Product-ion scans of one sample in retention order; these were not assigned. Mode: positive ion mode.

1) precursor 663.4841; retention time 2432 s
'104.103' '46'
'121.014' '37'
'127.152' '44'
'129.986' '46'
'137.003' '46'
'158.962' '60'
'175.135' '44'
'184.076' '44'
'216.930' '53'
'226.947' '100'
'265.960' '44'
'311.296' '53'
'311.345' '46'
'349.205' '60'
'350.227' '35'
'391.305' '65'
'393.288' '49'
'436.237' '65'
'459.153' '44'
'469.356' '51'
'473.319' '56'
'525.409' '44'
'609.377' '49'
'644.185' '49'
'660.408' '44'
'660.473' '33'
'661.134' '44'

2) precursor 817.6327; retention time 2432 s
'158.957' '40'
'184.071' '100'
'186.078' '42'
'226.952' '97'
'242.933' '35'
'272.097' '38'
'294.932' '30'
'337.232' '33'
'346.129' '35'
'347.195' '42'
'353.095' '38'
'369.273' '33'
'371.155' '33'
'374.290' '35'
'409.144' '63'
'410.030' '37'
'410.156' '27'
'417.198' '38'
'457.289' '35'
'481.197' '33'
'485.211' '28'
'513.335' '32'
'535.092' '35'
'612.256' '32'
'631.482' '38'
'673.547' '35'
'677.464' '32'
'746.502' '48'
'747.502' '30'
'748.509' '53'
'750.473' '35'
'751.524' '35'
'754.528' '35'
'771.505' '32'
'814.530' '28'
'814.708' '40'

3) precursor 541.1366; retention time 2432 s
'117.094' '79'
'132.991' '79'
'147.066' '87'
'167.055' '100'
'200.960' '96'
'209.081' '79'
'226.961' '67'
'227.051' '100'
'273.118' '79'
'273.182' '58'
'383.174' '79'
'473.094' '83'
'499.315' '92'

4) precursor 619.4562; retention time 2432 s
'104.107' '42'
'105.108' '22'
'159.966' '29'
'201.056' '21'
'226.949' '29'
'241.092' '26'
'251.169' '24'
'267.148' '32'
'349.212' '100'
'349.272' '21'
'350.216' '67'
'351.223' '16'
'357.284' '22'
'358.333' '30'
'417.178' '24'
'417.211' '26'
'463.239' '23'
'481.171' '27'
'486.120' '23'
'600.546' '22'
'617.166' '26'
'617.400' '40'
'617.483' '14'
'617.596' '21'

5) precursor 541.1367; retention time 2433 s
'147.074' '48'
'148.064' '52'
'149.050' '52'
'158.964' '52'
'200.940' '52'
'226.952' '100'
'248.151' '48'
'255.124' '55'
'289.150' '48'
'291.209' '70'
'313.278' '57'
'318.355' '52'
'337.020' '62'
'339.294' '48'
'349.208' '42'
'456.481' '48'
'463.491' '52'
'472.342' '52'
'498.303' '40'
'525.396' '48'
'538.626' '45'
'539.253' '57'
'539.296' '50'
'539.359' '48'
'539.447' '55'

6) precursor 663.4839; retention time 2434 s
'153.006' '31'
'158.957' '32'
'184.079' '29'
'226.953' '100'
'243.091' '45'
'293.136' '38'
'309.157' '29'
'311.300' '26'
'324.980' '32'
'349.211' '42'
'364.236' '29'
'373.289' '32'
'391.303' '25'
'421.168' '32'
'421.323' '31'
'430.917' '28'
'434.201' '29'
'465.205' '29'
'485.205' '22'
'643.600' '29'
'660.430' '23'
'661.445' '22'

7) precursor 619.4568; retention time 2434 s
'98.095' '18'
'158.967' '15'
'221.149' '17'
'226.949' '21'
'251.126' '17'
'264.273' '18'
'283.021' '13'
'311.259' '16'
'349.211' '100'
'349.262' '18'
'350.215' '41'
'354.337' '18'
'355.348' '19'
'389.344' '17'
'393.214' '17'
'417.183' '20'
'461.362' '17'
'466.437' '18'
'481.184' '22'
'482.161' '13'
'504.227' '17'
'525.405' '17'
'617.426' '30'
'617.482' '14'

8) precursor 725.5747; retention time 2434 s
'95.086' '8'
'111.114' '8'
'120.965' '15'
'146.001' '19'
'146.984' '9'
'164.009' '100'
'165.008' '13'
'184.073' '51'
'186.075' '10'
'226.951' '13'
'265.246' '10'
'277.174' '9'
'277.213' '9'
'279.264' '19'
'306.248' '9'
'307.302' '12'
'337.273' '34'
'339.288' '57'
'392.288' '10'
'441.236' '15'
'469.363' '16'
'540.471' '11'
'542.487' '33'
'543.497' '23'
'587.545' '10'
'603.507' '8'
'665.483' '8'
'666.484' '50'
'667.491' '45'
'667.544' '11'
'668.487' '12'
'681.479' '34'
'682.478' '21'
'697.528' '9'
'722.629' '9'
'723.539' '18'

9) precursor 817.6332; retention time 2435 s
'153.166' '38'
'156.128' '36'
'158.955' '33'
'184.075' '57'
'207.226' '47'
'226.951' '55'
'245.160' '36'
'283.158' '38'
'336.317' '35'
'365.136' '33'
'368.273' '45'
'372.221' '33'
'374.310' '31'
'415.038' '40'
'430.924' '62'
'485.194' '24'
'675.529' '28'
'746.502' '67'
'747.509' '100'
'748.520' '45'
'814.575' '24'
'815.544' '28'

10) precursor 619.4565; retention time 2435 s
'124.049' '8'
'125.003' '12'
'158.964' '6'
'213.007' '9'
'225.087' '8'
'226.953' '19'
'229.144' '8'
'235.129' '8'
'267.265' '8'
'270.267' '8'
'275.166' '8'
'277.247' '8'
'284.273' '8'
'287.106' '8'
'299.196' '10'
'312.301' '8'
'316.188' '8'
'323.337' '8'
'329.241' '9'
'336.244' '8'
'349.211' '100'
'350.218' '15'
'360.131' '8'
'407.085' '11'
'410.409' '9'
'417.192' '6'
'481.155' '11'
'548.495' '5'
'589.495' '8'
'616.560' '9'
'617.134' '6'
'617.480' '5'

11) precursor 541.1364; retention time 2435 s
'95.086' '76'
'129.991' '92'
'158.971' '84'
'175.075' '88'
'197.973' '76'
'200.961' '80'
'264.258' '76'
'270.284' '80'
'299.054' '64'
'300.073' '76'
'328.959' '84'
'333.171' '100'
'355.228' '84'
'416.031' '80'
'418.337' '76'
'450.213' '84'
'470.364' '64'
'504.291' '100'
'505.814' '100'
'533.634' '64'
'538.391' '76'
'539.437' '84'

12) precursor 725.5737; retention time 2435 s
'93.069' '7'
'120.968' '12'
'132.991' '8'
'145.996' '11'
'146.983' '11'
'164.009' '100'
'184.074' '45'
'185.078' '17'
'226.953' '16'
'265.252' '11'
'279.267' '18'
'294.309' '7'
'305.283' '10'
'321.086' '8'
'337.275' '23'
'337.317' '7'
'338.276' '11'
'339.290' '59'
'340.287' '10'
'349.214' '9'
'386.242' '9'
'390.283' '14'
'470.372' '10'
'542.490' '27'
'543.490' '14'
'561.522' '14'
'665.475' '8'
'666.483' '42'
'667.484' '28'
'668.473' '7'
'668.506' '10'
'681.483' '19'
'682.488' '16'
'683.493' '8'
'686.436' '14'
'723.536' '9'

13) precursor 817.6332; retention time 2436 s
'87.098' '48'
'120.966' '63'
'124.998' '37'
'164.006' '73'
'184.073' '100'
'198.082' '44'
'219.129' '46'
'226.953' '79'
'235.099' '37'
'237.115' '50'
'237.142' '37'
'241.025' '40'
'270.988' '37'
'349.211' '35'
'362.932' '50'
'373.273' '38'
'374.312' '35'
'395.330' '38'
'409.147' '46'
'410.139' '42'
'430.897' '44'
'433.373' '38'
'477.311' '37'
'505.818' '37'
'545.137' '40'
'634.870' '40'
'635.510' '31'
'694.413' '37'
'697.507' '38'
'746.502' '44'
'747.511' '50'
'759.531' '35'
'760.526' '35'
'777.044' '44'
'815.504' '37'

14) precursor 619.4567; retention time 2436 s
'129.988' '10'
'158.962' '11'
'177.091' '12'
'178.028' '11'
'184.066' '10'
'199.132' '10'
'219.090' '11'
'226.955' '10'
'268.160' '11'
'283.030' '10'
'289.147' '11'
'319.101' '11'
'342.106' '14'
'345.187' '11'
'349.211' '100'
'349.332' '10'
'350.218' '25'
'351.253' '10'
'353.279' '10'
'387.291' '12'
'389.231' '13'
'393.841' '11'
'417.203' '10'
'431.364' '13'
'455.298' '11'
'485.376' '10'
'486.853' '10'
'501.508' '10'
'558.416' '7'
'617.315' '19'

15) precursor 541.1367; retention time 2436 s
'150.045' '73'
'176.998' '62'
'197.981' '54'
'225.042' '54'
'266.181' '59'
'273.220' '59'
'283.051' '41'
'283.275' '62'
'284.085' '62'
'301.053' '51'
'404.282' '100'
'526.815' '54'
'538.622' '54'
'539.152' '59'
'539.289' '43'

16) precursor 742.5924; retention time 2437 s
'127.144' '6'
'144.078' '6'
'146.982' '26'
'157.051' '6'
'184.074' '100'
'185.081' '12'
'215.185' '5'
'226.951' '8'
'228.960' '5'
'239.235' '5'
'257.147' '5'
'265.963' '12'
'285.215' '6'
'297.170' '5'
'299.200' '12'
'322.280' '5'
'329.252' '6'
'341.305' '6'
'349.204' '14'
'349.227' '11'
'363.398' '5'
'380.335' '6'
'401.934' '6'
'443.288' '6'
'461.222' '6'
'537.529' '22'
'538.483' '5'
'538.533' '6'
'559.517' '8'
'603.537' '7'
'680.485' '8'
'682.623' '5'
'683.500' '40'
'684.505' '12'
'686.505' '6'
'687.509' '5'

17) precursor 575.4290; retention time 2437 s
'158.109' '58'
'166.081' '55'
'221.167' '53'
'262.161' '71'
'265.102' '47'
'284.258' '50'
'299.062' '55'
'299.203' '100'
'305.213' '71'
'319.253' '53'
'321.139' '53'
'405.222' '50'
'483.355' '50'
'503.349' '50'
'573.368' '45'
'573.388' '66'
'573.528' '37'

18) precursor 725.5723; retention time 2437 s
'95.084' '11'
'120.967' '10'
'121.115' '8'
'146.981' '20'
'164.008' '100'
'165.011' '9'
'184.072' '62'
'185.080' '13'
'226.953' '8'
'279.267' '12'
'305.281' '9'
'337.276' '16'
'339.289' '39'
'340.279' '10'
'349.212' '8'
'361.275' '9'
'364.267' '8'
'386.244' '15'
'390.278' '11'
'392.290' '12'
'417.199' '9'
'462.298' '12'
'469.363' '13'
'470.361' '11'
'485.203' '8'
'540.472' '8'
'541.467' '8'
'542.490' '23'
'543.493' '22'
'562.530' '17'
'664.464' '9'
'666.485' '62'
'667.481' '13'
'681.484' '30'
'682.494' '12'
'685.443' '14'

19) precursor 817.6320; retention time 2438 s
'146.977' '33'
'158.972' '35'
'164.005' '37'
'184.071' '61'
'196.111' '33'
'197.081' '40'
'204.044' '35'
'226.948' '68'
'350.132' '37'
'350.225' '35'
'362.940' '35'
'409.290' '39'
'417.204' '30'
'459.340' '33'
'485.188' '100'
'674.492' '33'
'684.489' '35'
'696.457' '35'
'722.719' '33'
'743.372' '37'
'746.516' '54'
'747.511' '30'
'761.551' '26'
'762.550' '30'
'814.521' '39'

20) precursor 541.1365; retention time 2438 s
'129.989' '56'
'150.047' '49'
'176.998' '72'
'200.953' '51'
'215.066' '51'
'226.045' '56'
'226.950' '44'
'265.963' '41'
'270.290' '51'
'281.050' '56'
'285.017' '49'
'299.195' '49'
'300.074' '33'
'307.223' '54'
'315.199' '49'
'337.236' '49'
'349.215' '56'
'470.369' '100'
'476.334' '36'
'538.542' '49'

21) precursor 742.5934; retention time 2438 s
'97.101' '5'
'98.995' '6'
'122.101' '6'
'135.046' '5'
'146.983' '27'
'156.115' '5'
'184.073' '100'
'185.074' '16'
'226.949' '14'
'234.127' '6'
'239.096' '7'
'265.966' '18'
'299.186' '6'
'300.193' '6'
'305.178' '6'
'313.267' '6'
'321.228' '6'
'349.217' '32'
'350.212' '8'
'362.930' '8'
'400.171' '6'
'404.906' '6'
'410.151' '8'
'449.883' '6'
'456.252' '5'
'467.184' '5'
'537.525' '20'
'559.503' '13'
'560.502' '8'
'603.547' '7'
'605.560' '5'
'666.528' '6'
'683.498' '35'
'684.496' '32'
'685.515' '9'
'719.057' '5'

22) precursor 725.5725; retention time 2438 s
'111.116' '10'
'120.966' '24'
'121.104' '16'
'146.983' '32'
'164.008' '100'
'165.013' '11'
'170.787' '10'
'184.072' '43'
'185.077' '21'
'226.953' '16'
'279.266' '20'
'308.305' '10'
'311.251' '14'
'337.271' '32'
'339.287' '61'
'340.294' '14'
'348.341' '10'
'349.206' '24'
'361.271' '12'
'365.302' '12'
'368.242' '12'
'390.281' '26'
'393.295' '12'
'540.480' '24'
'542.488' '37'
'543.503' '10'
'561.528' '25'
'664.469' '18'
'665.484' '10'
'666.485' '68'
'667.489' '27'
'681.479' '36'
'681.548' '11'
'682.484' '21'
'683.491' '17'
'723.547' '19'

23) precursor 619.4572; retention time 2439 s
'104.107' '10'
'156.023' '9'
'158.966' '15'
'193.083' '10'
'207.108' '9'
'209.119' '10'
'217.120' '10'
'226.949' '8'
'237.115' '8'
'250.178' '11'
'259.240' '9'
'267.161' '9'
'291.199' '9'
'317.207' '8'
'321.163' '8'
'322.267' '7'
'349.213' '100'
'350.216' '24'
'363.243' '9'
'459.809' '8'
'481.163' '17'
'547.409' '10'
'548.265' '8'
'616.412' '9'
'617.419' '16'
'617.482' '19'
'617.555' '8'

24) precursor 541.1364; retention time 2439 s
'129.988' '83'
'132.993' '96'
'149.044' '75'
'158.968' '96'
'161.090' '79'
'177.093' '92'
'281.080' '83'
'285.245' '79'
'288.026' '83'
'298.261' '100'
'300.057' '92'
'346.973' '88'
'372.278' '88'
'470.352' '79'
'475.366' '83'
'520.468' '79'
'537.367' '100'
'539.168' '83'
'539.309' '100'
'539.392' '58'

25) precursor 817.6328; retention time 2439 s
'146.982' '63'
'164.007' '100'
'175.141' '66'
'184.073' '76'
'226.949' '55'
'242.951' '53'
'301.925' '55'
'349.212' '55'
'355.078' '79'
'363.936' '50'
'393.206' '53'
'404.306' '58'
'470.369' '61'
'485.174' '50'
'509.200' '53'
'658.417' '50'
'673.743' '55'
'725.557' '82'
'746.503' '68'
'747.520' '39'
'748.506' '34'
'761.546' '47'
'813.517' '71'
'815.527' '42'

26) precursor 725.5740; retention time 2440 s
'120.966' '20'
'121.098' '7'
'146.983' '9'
'153.134' '7'
'164.008' '100'
'184.073' '62'
'185.076' '11'
'186.076' '10'
'226.952' '12'
'237.220' '11'
'265.260' '14'
'279.272' '13'
'305.282' '8'
'337.274' '34'
'338.284' '13'
'339.289' '52'
'339.760' '7'
'340.292' '11'
'349.206' '10'
'386.234' '8'
'390.281' '10'
'391.282' '10'
'441.232' '8'
'469.365' '11'
'540.486' '15'
'542.500' '34'
'543.488' '20'
'561.519' '15'
'562.520' '19'
'583.507' '9'
'665.455' '8'
'666.482' '60'
'667.487' '21'
'681.484' '17'
'682.483' '13'
'683.487' '12'

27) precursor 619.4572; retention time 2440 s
'104.107' '7'
'123.114' '7'
'158.963' '9'
'169.020' '11'
'226.954' '12'
'277.177' '9'
'307.230' '8'
'322.269' '8'
'349.211' '100'
'350.214' '31'
'351.218' '7'
'354.206' '8'
'399.185' '9'
'466.338' '8'
'481.160' '8'
'485.113' '13'
'487.283' '7'
'499.266' '8'
'503.308' '8'
'534.104' '7'
'553.234' '11'
'576.137' '8'
'616.608' '8'
'617.377' '6'
'617.445' '5'

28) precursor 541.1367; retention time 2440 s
'129.988' '100'
'135.004' '59'
'149.048' '62'
'158.965' '59'
'282.049' '91'
'284.292' '56'
'315.100' '65'
'315.227' '71'
'356.094' '62'
'439.282' '68'
'469.381' '53'
'471.374' '50'
'538.344' '56'
'539.290' '82'
'539.353' '53'

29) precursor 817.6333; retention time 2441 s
'164.006' '72'
'184.069' '100'
'185.078' '46'
'195.104' '59'
'226.950' '87'
'299.199' '43'
'349.209' '28'
'365.132' '61'
'373.272' '41'
'407.145' '41'
'425.102' '48'
'430.903' '43'
'484.163' '48'
'485.185' '43'
'746.500' '50'
'748.511' '35'
'751.366' '72'
'815.662' '46'

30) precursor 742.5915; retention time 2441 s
'97.105' '4'
'122.125' '4'
'146.980' '12'
'148.987' '5'
'158.967' '6'
'164.007' '5'
'165.096' '5'
'167.126' '6'
'177.093' '5'
'183.912' '4'
'184.074' '100'
'185.076' '5'
'195.007' '4'
'221.223' '5'
'226.952' '5'
'240.136' '5'
'249.141' '4'
'265.971' '5'
'270.996' '5'
'289.160' '4'
'313.165' '4'
'349.213' '20'
'350.208' '8'
'361.275' '5'
'513.876' '4'
'537.527' '11'
'559.493' '8'
'570.842' '4'
'586.399' '5'
'602.599' '5'
'603.526' '8'
'640.437' '5'
'683.500' '38'
'684.505' '15'
'707.513' '4'
'725.549' '4'

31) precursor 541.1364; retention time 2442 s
'149.026' '71'
'158.965' '68'
'226.952' '71'
'236.169' '89'
'253.177' '68'
'267.125' '82'
'285.057' '71'
'299.082' '57'
'300.057' '82'
'322.272' '75'
'323.233' '71'
'339.241' '86'
'349.210' '100'
'350.217' '68'
'407.277' '68'
'473.310' '71'
'497.292' '54'
'538.427' '75'
'539.231' '71'
'539.433' '79'

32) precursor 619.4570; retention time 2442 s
'95.086' '5'
'158.960' '9'
'183.214' '5'
'226.950' '12'
'299.199' '5'
'323.254' '5'
'335.274' '5'
'343.139' '5'
'345.231' '5'
'347.002' '5'
'349.211' '100'
'350.212' '14'
'352.229' '5'
'387.279' '6'
'399.175' '5'
'399.248' '7'
'417.191' '4'
'418.208' '5'
'475.371' '6'
'481.159' '13'
'485.126' '5'
'568.299' '5'
'572.349' '6'
'616.388' '6'
'617.230' '5'
'617.457' '5'

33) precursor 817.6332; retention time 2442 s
'146.977' '34'
'158.964' '22'
'164.015' '31'
'184.079' '29'
'197.084' '42'
'226.952' '74'
'282.158' '35'
'349.206' '32'
'362.930' '52'
'367.179' '22'
'381.188' '29'
'418.032' '29'
'430.903' '26'
'435.158' '49'
'477.319' '32'
'566.850' '29'
'625.421' '40'
'638.465' '31'
'705.367' '32'
'726.554' '20'
'746.498' '100'
'747.534' '42'
'748.502' '31'
'761.553' '25'
'762.574' '29'
'810.548' '38'
'815.400' '31'
'815.519' '29'

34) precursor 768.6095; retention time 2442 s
'99.080' '10'
'125.132' '8'
'126.937' '8'
'137.138' '8'
'146.982' '31'
'147.982' '8'
'164.007' '24'
'184.072' '100'
'203.178' '8'
'226.952' '60'
'227.957' '9'
'248.047' '8'
'265.053' '8'
'322.271' '22'
'323.286' '12'
'350.218' '8'
'362.924' '34'
'407.320' '10'
'409.156' '8'
'414.280' '10'
'430.911' '11'
'437.276' '9'
'472.367' '9'
'563.544' '17'
'564.561' '13'
'565.563' '9'
'585.531' '10'
'590.087' '10'
'629.565' '19'
'638.452' '28'
'697.523' '12'
'698.523' '12'
'699.508' '8'
'709.508' '31'
'710.513' '30'
'711.505' '18'

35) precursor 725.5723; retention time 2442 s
'120.967' '26'
'123.118' '12'
'135.116' '19'
'146.000' '11'
'146.981' '21'
'149.133' '9'
'161.125' '9'
'164.008' '100'
'184.074' '42'
'262.132' '9'
'265.249' '11'
'279.270' '19'
'337.274' '38'
'339.290' '41'
'340.291' '14'
'349.203' '16'
'350.208' '11'
'362.288' '9'
'386.243' '12'
'390.281' '11'
'415.226' '9'
'430.901' '11'
'462.310' '9'
'469.360' '11'
'540.475' '16'
'541.496' '11'
'542.486' '63'
'543.492' '27'
'561.521' '18'
'583.510' '14'
'664.467' '14'
'665.458' '12'
'666.485' '66'
'667.482' '25'
'681.484' '33'
'682.480' '22'

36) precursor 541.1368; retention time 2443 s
'129.993' '56'
'135.004' '59'
'158.965' '74'
'192.097' '59'
'230.922' '68'
'268.990' '59'
'297.077' '56'
'299.063' '68'
'300.070' '53'
'301.067' '100'
'322.269' '59'
'329.078' '59'
'349.276' '88'
'350.202' '56'
'351.241' '56'
'471.322' '56'
'471.360' '74'
'503.406' '71'
'539.352' '44'

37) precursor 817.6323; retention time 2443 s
'120.968' '47'
'146.979' '40'
'158.962' '100'
'164.010' '40'
'165.083' '47'
'184.073' '85'
'217.079' '43'
'226.954' '96'
'231.134' '57'
'350.225' '40'
'362.941' '32'
'369.208' '43'
'421.233' '45'
'451.377' '45'
'475.162' '34'
'516.262' '40'
'534.315' '40'
'593.468' '55'
'635.530' '47'
'675.436' '40'
'746.509' '34'
'747.511' '94'
'755.494' '38'
'761.535' '68'
'795.601' '40'
'814.719' '57'
'815.509' '32'
'815.564' '34'
'815.735' '55'

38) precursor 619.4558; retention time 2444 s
'104.105' '22'
'105.114' '14'
'167.970' '16'
'226.956' '21'
'237.145' '14'
'311.261' '19'
'324.328' '15'
'349.161' '20'
'349.212' '100'
'350.212' '41'
'365.170' '14'
'399.153' '14'
'417.199' '19'
'436.025' '15'
'459.336' '16'
'517.433' '18'
'543.485' '15'
'612.556' '18'
'617.478' '10'

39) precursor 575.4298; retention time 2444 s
'102.129' '62'
'108.090' '62'
'119.087' '51'
'163.079' '70'
'197.975' '54'
'219.093' '57'
'226.952' '100'
'265.143' '51'
'299.189' '35'
'301.210' '62'
'302.214' '38'
'314.186' '54'
'322.350' '49'
'323.201' '54'
'380.332' '62'
'476.262' '35'
'481.393' '57'
'485.345' '65'
'505.406' '59'
'517.401' '35'
'520.159' '76'
'558.408' '59'
'572.249' '57'
'573.163' '43'
'573.413' '49'
'573.515' '54'

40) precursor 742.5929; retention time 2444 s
'109.101' '5'
'127.152' '6'
'130.990' '6'
'146.984' '35'
'155.971' '5'
'158.966' '5'
'184.074' '100'
'187.123' '5'
'226.956' '8'
'268.961' '5'
'279.270' '6'
'294.939' '7'
'299.201' '9'
'307.174' '5'
'311.317' '6'
'349.210' '12'
'367.186' '7'
'385.169' '6'
'403.083' '6'
'427.244' '6'
'434.072' '7'
'442.233' '5'
'474.184' '5'
'537.524' '14'
'538.525' '12'
'545.285' '6'
'561.513' '6'
'602.530' '5'
'603.531' '10'
'604.536' '7'
'612.310' '5'
'653.096' '5'
'683.491' '32'
'684.516' '13'
'685.496' '6'
'738.549' '5'

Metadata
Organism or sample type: Homo sapiens
Instrument: maXis
Study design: Sputum samples from people with cystic fibrosis are compared with samples from non-CF (healthy) individuals by LC-MS/MS on a maXis instrument. The design supports a comparison of disease groups.
This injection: clinical group: cystic fibrosis; method: maXis instrument, HPLC; material: sputum
Dataset: CF sputum HPLC CF v non-CF maxis
MassIVE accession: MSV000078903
